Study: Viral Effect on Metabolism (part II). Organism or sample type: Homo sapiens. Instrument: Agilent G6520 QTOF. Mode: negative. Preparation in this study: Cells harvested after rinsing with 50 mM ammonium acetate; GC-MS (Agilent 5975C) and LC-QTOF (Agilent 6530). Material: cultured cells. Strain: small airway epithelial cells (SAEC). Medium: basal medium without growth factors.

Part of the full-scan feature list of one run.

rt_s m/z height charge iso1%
630 692.160 1.6e3 - -
631 1167.262 3.2e3 - -
631 390.116 2.2e3 - -
631 801.214 1.8e3 - -
631 931.152 1.3e3 - -
631 619.116 1.2e3 - -
631 199.170 1.2e3 - -
631 1183.235 1.1e3 - -
631 670.363 1.1e3 - -
631 992.169 1.1e3 - -
632 670.176 3.8e3 - -
632 300.069 2.2e3 - -
632 275.049 2.2e3 - -
632 929.163 2.1e3 - -
632 1189.243 1.6e3 - -
632 989.183 1.5e3 - -
632 647.343 1.4e3 - -
632 262.073 1.4e3 - -
632 871.125 1.3e3 - -
632 850.145 1.3e3 - -
632 1058.211 1.1e3 - -
633 729.104 3.3e3 1 36
633 789.123 3.1e3 - -
633 886.201 2.7e3 - -
633 649.194 1.9e3 - -
633 909.178 1.7e3 - -
633 768.145 1.6e3 - -
633 811.103 1.5e3 - -
633 253.216 1.5e3 - -
633 439.048 1.3e3 - -
633 383.059 1.3e3 - -
633 923.165 1.2e3 - -
633 641.092 1.1e3 - -
633 441.035 1.1e3 - -
634 337.052 3.2e3 - -
634 1013.146 2.8e3 - -
634 357.038 2.3e3 - -
634 463.066 2.1e3 - -
634 1035.126 2.0e3 - -
634 745.418 1.6e3 1 75
634 313.081 1.4e3 - -
634 199.012 1.2e3 - -
634 895.087 1.2e3 - -
634 754.163 1.2e3 - -
634 799.223 1.1e3 - -
635 587.084 3.1e3 - -
635 671.067 3.1e3 - -
635 991.166 2.5e3 - -
635 492.100 2.0e3 - -
635 359.039 1.9e3 - -
635 719.397 1.8e3 - -
635 776.140 1.6e3 - -
635 663.082 1.6e3 - -
635 835.071 1.5e3 - -
635 798.126 1.4e3 - -
635 286.101 1.3e3 - -
635 1119.112 1.3e3 - -
635 330.981 1.1e3 - -
635 397.043 1.1e3 - -
635 670.357 1.1e3 - -
636 863.491 3.4e3 1 58
636 837.475 2.3e3 1 68
636 690.392 2.2e3 - -
636 663.379 2.2e3 - -
636 691.384 1.9e3 - -
636 633.300 1.5e3 - -
636 866.462 1.4e3 1 64
636 406.033 1.3e3 - -
636 662.354 1.1e3 - -
636 531.213 1.1e3 - -
636 501.047 1.1e3 - -
636 839.459 1.1e3 - -
637 689.399 4.1e3 - -
637 411.057 3.9e3 - -
637 177.037 3.6e3 - -
637 611.044 3.5e3 1 29
637 793.055 3.1e3 1 36
637 553.003 3.1e3 - -
637 419.054 3.0e3 - -
637 704.372 2.6e3 - -
637 516.061 2.4e3 - -
637 731.409 2.2e3 1 66
637 688.372 2.0e3 - -
637 813.082 2.0e3 1 50
637 693.046 1.9e3 - -
637 672.374 1.7e3 - -
637 382.072 1.6e3 - -
637 674.358 1.5e3 1 63
637 964.999 1.5e3 - -
637 718.393 1.5e3 - -
637 730.390 1.2e3 - -
637 525.019 1.2e3 - -
637 544.992 1.2e3 - -
637 705.057 1.1e3 - -
637 606.000 1.1e3 - -
637 504.993 1.1e3 - -
638 590.253 2.4e3 1 51
638 635.006 2.3e3 - -
638 865.469 2.2e3 - -
638 339.048 1.6e3 - -
